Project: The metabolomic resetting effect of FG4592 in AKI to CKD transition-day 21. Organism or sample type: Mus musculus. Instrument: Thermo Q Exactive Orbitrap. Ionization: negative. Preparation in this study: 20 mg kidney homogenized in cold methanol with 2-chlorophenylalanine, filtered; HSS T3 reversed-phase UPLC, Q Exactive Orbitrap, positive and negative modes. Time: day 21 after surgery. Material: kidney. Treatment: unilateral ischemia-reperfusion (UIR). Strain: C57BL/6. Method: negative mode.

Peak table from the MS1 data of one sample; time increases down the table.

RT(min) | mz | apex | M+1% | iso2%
10.99 | 411.243 | 6.7e4 | - | -
10.99 | 395.061 | 5.3e4 | - | -
10.99 | 438.217 | 4.5e4 | - | -
11.01 | 245.044 | 4.2e4 | - | -
11.01 | 135.893 | 4.9e5 | - | -
11.01 | 278.140 | 4.9e4 | - | -
11.02 | 135.970 | 4.4e5 | - | -
11.02 | 115.919 | 4.0e5 | - | -
11.02 | 126.018 | 2.3e5 | - | -
11.02 | 142.923 | 2.1e5 | - | -
11.02 | 613.252 | 4.1e4 | 68 | -
11.02 | 192.038 | 3.4e4 | - | -
11.03 | 221.085 | 4.8e4 | - | -
11.03 | 209.118 | 4.6e4 | - | -
11.03 | 134.046 | 6.4e5 | - | -
11.04 | 223.101 | 5.4e5 | 10 | 4
11.04 | 161.035 | 5.0e4 | - | -
11.04 | 125.899 | 4.2e4 | - | -
11.04 | 136.998 | 3.9e5 | - | -
11.04 | 581.242 | 7.5e4 | - | -
11.05 | 118.050 | 3.5e5 | - | -
11.05 | 131.034 | 3.0e5 | - | -
11.07 | 299.098 | 4.7e4 | - | -
11.08 | 582.245 | 3.6e4 | - | -
11.09 | 207.102 | 9.2e4 | - | -
11.09 | 146.907 | 6.1e4 | - | -
11.09 | 120.895 | 4.6e4 | - | -
11.11 | 394.227 | 3.9e5 | 19 | -
11.11 | 87.007 | 3.6e5 | 6 | -
11.11 | 125.899 | 6.4e4 | - | -
11.11 | 302.089 | 5.4e4 | - | -
11.11 | 316.123 | 3.3e4 | - | -
11.12 | 129.037 | 1.7e5 | 13 | -
11.12 | 420.244 | 1.0e5 | 24 | -
11.12 | 350.201 | 7.6e4 | - | -
11.12 | 110.006 | 6.3e4 | - | -
11.13 | 135.894 | 5.6e5 | - | -
11.13 | 627.251 | 4.3e5 | 68 | -
11.13 | 136.998 | 3.7e5 | - | -
11.13 | 163.003 | 3.5e4 | - | -
11.13 | 132.065 | 3.4e4 | - | -
11.14 | 125.898 | 4.9e4 | - | -
11.15 | 135.970 | 3.7e5 | - | -
11.15 | 124.039 | 3.5e5 | - | -
11.15 | 351.218 | 1.9e5 | 21 | -
11.16 | 122.023 | 4.6e5 | - | -
11.16 | 201.906 | 5.6e4 | - | -
11.17 | 504.298 | 4.3e4 | - | -
11.17 | 136.862 | 3.8e4 | - | -
11.18 | 135.893 | 5.6e5 | - | -
11.18 | 271.062 | 1.4e5 | 17 | -
11.18 | 442.228 | 5.5e4 | - | -
11.18 | 309.171 | 1.0e5 | - | -
11.18 | 129.974 | 6.5e4 | - | -
11.19 | 330.138 | 3.7e4 | - | -
11.19 | 265.145 | 3.3e4 | - | -
11.21 | 135.893 | 5.6e5 | - | -
11.21 | 122.023 | 4.3e5 | - | -
11.21 | 124.039 | 3.6e5 | - | -
11.21 | 137.023 | 3.2e5 | - | -
11.21 | 117.927 | 3.2e5 | - | -
11.21 | 144.065 | 2.9e5 | - | -
11.21 | 132.899 | 2.4e5 | - | -
11.21 | 118.898 | 1.3e5 | - | -
11.21 | 381.265 | 6.4e4 | - | -
11.21 | 198.077 | 3.3e4 | - | -
11.22 | 333.208 | 2.5e5 | 24 | -
11.22 | 356.172 | 5.4e4 | - | -
11.22 | 102.955 | 5.1e4 | - | -
11.22 | 386.970 | 4.2e4 | - | -
11.23 | 278.140 | 1.0e5 | - | -
11.23 | 393.102 | 3.7e4 | - | -
11.24 | 236.105 | 8.7e4 | - | -
11.24 | 85.028 | 3.6e4 | - | -
11.24 | 299.105 | 3.4e4 | - | -
11.24 | 379.217 | 3.3e4 | - | -
11.24 | 162.055 | 5.7e5 | - | -
11.24 | 346.170 | 1.6e5 | 23 | -
11.25 | 221.154 | 5.5e4 | - | -
11.25 | 210.066 | 4.7e4 | - | -
11.25 | 450.290 | 4.1e4 | - | -
11.25 | 329.153 | 4.1e4 | - | -
11.27 | 115.919 | 4.7e5 | - | -
11.27 | 135.970 | 4.1e5 | - | -
11.27 | 256.072 | 4.0e5 | - | -
11.27 | 142.923 | 2.0e5 | - | -
11.27 | 224.104 | 1.5e5 | - | -
11.27 | 309.992 | 1.1e5 | - | -
11.27 | 225.096 | 8.2e4 | - | -
11.27 | 147.019 | 4.4e4 | - | -
11.27 | 430.977 | 3.8e4 | - | -
11.27 | 545.064 | 3.3e4 | - | -
11.28 | 308.993 | 5.2e5 | - | -
11.28 | 122.023 | 5.0e5 | - | -
11.28 | 117.018 | 3.4e5 | - | -
11.28 | 132.867 | 1.1e5 | - | -
11.28 | 152.885 | 8.6e4 | - | -
11.28 | 161.913 | 7.5e4 | - | -
11.28 | 237.062 | 5.5e4 | - | -
11.28 | 157.050 | 4.8e4 | - | -
11.28 | 334.996 | 4.4e4 | - | -
11.28 | 245.044 | 4.2e4 | - | -
11.28 | 210.070 | 3.8e4 | - | -
11.28 | 134.888 | 3.4e4 | - | -
11.29 | 135.893 | 5.5e5 | 7 | -
11.29 | 119.946 | 7.4e4 | - | -
11.29 | 310.990 | 4.8e4 | - | -
11.29 | 366.196 | 4.7e4 | - | -
11.29 | 110.035 | 4.6e4 | - | -
11.29 | 238.913 | 3.5e4 | - | -
11.30 | 134.046 | 7.0e5 | - | -
11.30 | 115.919 | 4.3e5 | - | -
11.30 | 99.924 | 2.8e5 | - | -
11.30 | 422.259 | 1.4e5 | 25 | -
11.30 | 180.972 | 3.7e4 | - | -
11.30 | 351.041 | 3.7e4 | - | -
11.31 | 599.256 | 6.7e5 | 72 | -
11.31 | 136.998 | 4.0e5 | - | -
11.31 | 322.179 | 1.5e5 | - | -
11.31 | 349.198 | 1.4e5 | - | -
11.31 | 332.209 | 7.3e4 | - | -
11.31 | 256.192 | 6.4e4 | - | -
11.31 | 125.899 | 4.7e4 | - | -
11.32 | 324.177 | 3.5e4 | - | -
11.33 | 181.050 | 1.9e5 | - | -
11.33 | 434.259 | 1.1e5 | 30 | -
11.34 | 290.140 | 4.7e4 | - | -
11.35 | 136.998 | 4.1e5 | - | -
11.35 | 342.175 | 7.4e4 | - | -
11.36 | 275.097 | 7.0e4 | - | -
11.37 | 116.034 | 2.6e5 | - | -
11.37 | 191.055 | 7.4e4 | - | -
11.37 | 308.079 | 7.1e4 | - | -
11.38 | 125.899 | 4.8e4 | - | -
11.38 | 270.208 | 3.7e4 | - | -
11.38 | 152.001 | 3.7e4 | - | -
11.38 | 150.038 | 3.4e4 | - | -
11.39 | 338.090 | 2.8e5 | - | -
11.39 | 333.023 | 9.5e4 | - | -
11.39 | 202.050 | 4.3e4 | - | -
11.39 | 655.251 | 3.7e4 | - | -
11.39 | 528.213 | 3.4e4 | - | -
11.40 | 321.099 | 1.7e5 | - | -
11.40 | 529.214 | 1.1e5 | - | -
11.40 | 541.164 | 9.9e4 | 30 | -
11.40 | 311.071 | 8.9e4 | - | -
11.40 | 427.077 | 6.5e4 | - | -
11.40 | 353.037 | 5.5e4 | - | -
11.40 | 139.050 | 4.5e4 | - | -
11.40 | 397.260 | 4.4e4 | - | -
11.40 | 613.204 | 4.2e4 | - | -
11.40 | 393.030 | 4.1e4 | - | -
11.40 | 691.181 | 3.8e4 | - | -
11.41 | 136.998 | 3.7e5 | - | -
11.41 | 162.030 | 4.1e4 | - | -
11.41 | 162.981 | 4.1e4 | - | -
11.41 | 201.124 | 3.4e4 | - | -
11.41 | 96.959 | 3.3e4 | - | -
11.42 | 628.258 | 9.8e4 | 72 | -
11.42 | 125.899 | 4.6e4 | - | -
11.42 | 311.223 | 4.6e4 | - | -
11.42 | 206.082 | 4.0e4 | - | -
11.42 | 176.034 | 3.9e4 | - | -
11.42 | 118.050 | 3.9e5 | 7 | -
11.42 | 449.151 | 7.1e4 | - | -
11.42 | 320.079 | 5.6e4 | - | -
11.42 | 161.081 | 4.1e4 | - | -
11.42 | 166.025 | 3.8e4 | - | -
11.43 | 244.138 | 5.2e5 | 16 | -
11.43 | 323.223 | 1.3e5 | 22 | -
11.43 | 311.187 | 6.1e4 | - | -
11.43 | 362.201 | 4.6e4 | - | -
11.43 | 161.023 | 4.5e4 | - | -
11.44 | 115.919 | 5.0e5 | - | -
11.44 | 581.242 | 1.2e5 | 39 | -
11.44 | 447.136 | 9.6e4 | 33 | -
11.44 | 289.069 | 4.0e4 | - | -
11.44 | 295.192 | 3.5e4 | - | -
11.44 | 454.212 | 3.3e4 | - | -
11.46 | 305.097 | 4.9e4 | - | -
11.46 | 198.113 | 3.6e4 | - | -
11.47 | 364.217 | 3.7e5 | 19 | -
11.47 | 192.911 | 2.5e5 | - | -
11.47 | 129.054 | 2.0e5 | - | -
11.47 | 196.903 | 1.6e5 | - | -
11.47 | 215.165 | 1.2e5 | - | -
11.47 | 208.934 | 1.1e5 | - | -
11.47 | 196.894 | 6.7e4 | - | -
11.47 | 123.019 | 4.3e4 | - | -
11.47 | 152.045 | 3.5e4 | - | -
11.48 | 195.905 | 8.2e5 | 8 | -
11.48 | 158.081 | 5.9e5 | - | -
11.48 | 148.043 | 5.2e5 | - | -
11.48 | 216.853 | 3.9e5 | - | -
11.48 | 272.884 | 3.7e5 | - | -
11.48 | 397.227 | 3.3e5 | 21 | -
11.48 | 424.238 | 2.0e5 | - | -
11.48 | 621.251 | 1.8e5 | 62 | -
11.48 | 167.836 | 1.3e5 | - | -
11.48 | 294.832 | 1.0e5 | - | -
11.48 | 197.807 | 7.2e4 | - | -
11.48 | 367.236 | 5.6e4 | - | -
11.48 | 210.931 | 4.4e4 | - | -
11.48 | 214.859 | 4.4e4 | - | -
11.48 | 517.083 | 4.4e4 | - | -
11.48 | 274.881 | 4.1e4 | - | -
11.48 | 619.253 | 4.1e4 | - | -
11.48 | 209.085 | 3.7e4 | - | -
11.48 | 613.252 | 3.6e4 | - | -
11.48 | 223.046 | 3.3e4 | - | -
11.50 | 122.023 | 4.7e5 | - | -
11.50 | 142.050 | 4.4e5 | - | -
11.50 | 467.142 | 4.1e5 | 24 | -
11.50 | 87.007 | 3.8e5 | - | -
11.50 | 131.034 | 3.4e5 | - | -
11.50 | 137.023 | 3.3e5 | - | -
11.50 | 191.034 | 3.0e5 | - | -
11.50 | 145.049 | 1.9e5 | - | -
11.50 | 434.259 | 1.9e5 | 33 | -
11.50 | 217.854 | 1.0e5 | - | -
11.50 | 735.441 | 8.1e4 | - | -
11.50 | 273.884 | 7.9e4 | - | -
11.50 | 171.831 | 7.6e4 | - | -
11.50 | 171.946 | 7.3e4 | - | -
11.50 | 282.099 | 5.9e4 | - | -
11.50 | 285.208 | 4.3e4 | - | -
11.50 | 444.244 | 4.1e4 | - | -
11.50 | 215.129 | 4.1e4 | - | -
11.50 | 379.216 | 3.6e4 | - | -
11.51 | 115.919 | 6.0e5 | - | -
11.51 | 169.833 | 1.6e5 | - | -
11.51 | 147.065 | 1.0e5 | - | -
11.51 | 153.867 | 7.2e4 | - | -
11.51 | 125.899 | 5.7e4 | - | -
11.51 | 283.103 | 5.1e4 | - | -
11.51 | 378.232 | 4.8e4 | - | -
11.51 | 91.805 | 4.5e4 | - | -
11.51 | 238.072 | 3.6e4 | - | -
11.52 | 353.234 | 5.4e5 | 26 | -
11.52 | 136.998 | 3.9e5 | - | -
11.52 | 142.923 | 1.9e5 | - | -
11.52 | 448.220 | 1.4e5 | - | -
11.52 | 416.230 | 1.4e5 | 26 | -
11.52 | 133.049 | 1.3e5 | - | -
11.52 | 379.250 | 7.7e4 | - | -
11.52 | 435.204 | 7.6e4 | - | -
11.52 | 352.980 | 7.2e4 | - | -
11.52 | 239.067 | 4.6e4 | - | -
11.52 | 150.000 | 3.9e4 | - | -
11.52 | 169.061 | 3.7e4 | - | -
11.52 | 421.201 | 3.4e4 | - | -
11.52 | 177.055 | 3.3e4 | - | -
11.52 | 92.673 | 3.3e4 | - | -
11.54 | 112.984 | 8.1e5 | - | -
11.54 | 597.240 | 6.5e5 | 58 | -
11.54 | 135.970 | 3.9e5 | - | -
11.54 | 121.028 | 3.8e5 | - | -
11.54 | 165.055 | 1.5e5 | - | -
11.54 | 452.195 | 6.3e4 | - | -
11.54 | 581.326 | 5.2e4 | - | -
11.54 | 705.299 | 4.4e4 | - | -
11.54 | 485.149 | 4.1e4 | - | -
11.54 | 189.041 | 3.8e4 | - | -
11.56 | 344.154 | 1.5e5 | 16 | -
11.56 | 376.217 | 1.2e5 | 27 | -
11.56 | 185.010 | 5.5e4 | - | -
11.56 | 143.053 | 4.4e4 | - | -
11.56 | 115.058 | 3.5e4 | - | -
11.57 | 124.039 | 3.7e5 | - | -
11.57 | 181.061 | 3.6e4 | - | -
11.58 | 122.023 | 4.1e5 | - | -
11.59 | 202.965 | 5.6e4 | - | -
11.59 | 120.895 | 5.5e4 | - | -
11.59 | 446.259 | 5.0e4 | - | -
11.59 | 201.906 | 4.8e4 | - | -
11.59 | 249.150 | 3.4e4 | - | -
11.59 | 129.974 | 5.0e4 | - | -
11.59 | 125.899 | 4.9e4 | - | -
11.59 | 238.913 | 3.8e4 | - | -
11.59 | 442.246 | 3.5e4 | - | -
11.60 | 146.965 | 2.6e5 | - | -
11.60 | 150.888 | 2.2e5 | - | -
11.60 | 320.079 | 1.3e5 | - | -
11.60 | 308.993 | 7.6e4 | - | -
11.60 | 303.090 | 7.1e4 | - | -
11.60 | 119.946 | 4.8e4 | - | -
11.60 | 102.955 | 4.0e4 | - | -
11.60 | 523.153 | 3.9e4 | - | -
11.61 | 152.885 | 8.8e4 | - | -
11.62 | 135.970 | 4.4e5 | - | -
11.62 | 114.055 | 4.4e5 | - | -
11.62 | 136.998 | 4.2e5 | - | -
11.62 | 143.914 | 9.6e4 | - | -
11.62 | 161.913 | 6.4e4 | - | -
11.62 | 404.105 | 3.5e4 | - | -
11.63 | 135.893 | 6.2e5 | - | -
11.63 | 121.028 | 3.4e5 | - | -
11.63 | 138.889 | 5.5e4 | - | -
11.63 | 146.907 | 5.3e4 | - | -
11.63 | 149.987 | 3.6e4 | - | -
11.63 | 134.888 | 3.4e4 | - | -
11.65 | 122.023 | 4.5e5 | - | -
11.65 | 396.203 | 6.2e4 | - | -
11.65 | 213.879 | 4.8e4 | - | -
11.65 | 330.175 | 4.8e4 | - | -
11.65 | 423.081 | 4.0e4 | - | -
11.65 | 283.111 | 3.6e4 | - | -
11.66 | 124.039 | 3.9e5 | - | -
11.66 | 333.208 | 3.7e5 | 27 | -
11.66 | 247.101 | 3.0e5 | - | -
11.66 | 329.234 | 1.4e5 | - | -
11.66 | 203.111 | 1.2e5 | - | -
11.66 | 315.197 | 8.7e4 | - | -
11.66 | 173.045 | 5.7e4 | - | -
11.66 | 337.090 | 4.7e4 | - | -
11.66 | 233.118 | 4.2e4 | - | -
11.67 | 216.853 | 6.8e5 | - | -
11.67 | 272.884 | 4.4e5 | - | -
11.67 | 196.902 | 2.3e5 | - | -
11.67 | 323.021 | 2.1e5 | - | -
11.67 | 217.853 | 1.5e5 | - | -
11.67 | 294.831 | 1.1e5 | - | -
11.67 | 316.891 | 7.7e4 | - | -
11.67 | 214.859 | 6.9e4 | - | -
11.67 | 369.184 | 4.9e4 | - | -
11.67 | 424.238 | 4.4e4 | - | -
11.67 | 232.924 | 3.8e4 | - | -
11.67 | 235.953 | 3.8e4 | - | -
11.67 | 141.066 | 3.7e4 | - | -
11.67 | 436.202 | 3.3e4 | - | -
11.68 | 192.911 | 3.0e5 | - | -
11.68 | 277.145 | 1.4e5 | - | -
11.68 | 273.884 | 9.4e4 | - | -
11.68 | 359.027 | 5.6e4 | - | -
11.68 | 401.131 | 4.3e4 | - | -
11.68 | 295.832 | 3.6e4 | - | -
11.68 | 275.097 | 3.5e4 | - | -
11.68 | 271.192 | 3.5e4 | - | -
11.68 | 213.088 | 3.3e4 | - | -
11.69 | 208.934 | 1.9e5 | - | -
11.69 | 420.243 | 1.1e5 | - | -
11.69 | 227.165 | 7.6e4 | - | -
11.69 | 199.804 | 4.8e4 | - | -
11.69 | 474.040 | 4.5e4 | - | -
11.69 | 285.208 | 4.5e4 | - | -
11.69 | 336.185 | 4.4e4 | - | -
11.70 | 638.249 | 4.0e5 | 70 | -
11.70 | 434.259 | 2.4e5 | 31 | -
11.70 | 405.090 | 1.8e5 | 28 | -
11.70 | 155.067 | 1.6e5 | - | -
11.70 | 127.014 | 1.6e5 | - | -
11.70 | 196.894 | 1.1e5 | - | -
11.70 | 155.192 | 1.1e5 | - | -
11.70 | 283.192 | 8.1e4 | - | -
11.70 | 225.113 | 6.6e4 | - | -
11.70 | 309.207 | 5.2e4 | - | -
11.70 | 438.109 | 4.9e4 | - | -
11.70 | 351.103 | 4.8e4 | - | -
11.70 | 96.959 | 4.2e4 | - | -
11.71 | 275.151 | 1.7e5 | - | -
11.71 | 215.165 | 1.4e5 | - | -
11.71 | 359.085 | 1.0e5 | - | -
11.71 | 325.018 | 9.4e4 | - | -
11.71 | 351.218 | 8.3e4 | - | -
11.71 | 210.931 | 7.4e4 | - | -
11.71 | 125.899 | 5.9e4 | - | -
11.71 | 367.244 | 5.5e4 | - | -
11.71 | 533.006 | 4.8e4 | - | -
11.72 | 390.815 | 1.5e5 | - | -
11.72 | 515.086 | 1.4e5 | 31 | 43
11.72 | 236.104 | 1.0e5 | - | -
11.72 | 115.013 | 1.0e5 | - | -
11.72 | 377.234 | 7.2e4 | - | -
11.72 | 436.275 | 7.1e4 | - | -
11.72 | 475.036 | 5.9e4 | - | -
11.72 | 218.852 | 4.9e4 | - | -
11.74 | 415.837 | 3.4e5 | - | -
11.74 | 293.176 | 3.2e5 | 23 | -
11.74 | 411.243 | 2.0e5 | 17 | -
11.74 | 413.840 | 1.8e5 | - | -
11.74 | 388.818 | 1.6e5 | - | -
11.74 | 126.030 | 1.5e5 | - | -
11.74 | 419.831 | 1.1e5 | - | -
11.74 | 386.821 | 8.0e4 | - | -
11.74 | 392.812 | 7.3e4 | - | -
11.74 | 364.217 | 6.7e4 | - | -
11.74 | 162.841 | 6.1e4 | - | -
11.74 | 343.995 | 4.0e4 | - | -
11.74 | 199.133 | 3.3e4 | - | -
11.74 | 313.239 | 3.3e4 | - | -
11.76 | 135.970 | 4.8e5 | - | -
11.76 | 426.146 | 2.2e5 | - | -
11.76 | 365.201 | 5.4e4 | - | -
11.76 | 213.879 | 5.1e4 | - | -
11.76 | 173.828 | 4.4e4 | - | -
11.76 | 150.000 | 4.0e4 | - | -
11.78 | 635.267 | 3.9e5 | 84 | -
11.78 | 152.034 | 3.5e5 | - | -
11.78 | 167.836 | 2.9e5 | - | -
11.78 | 171.831 | 1.7e5 | - | -
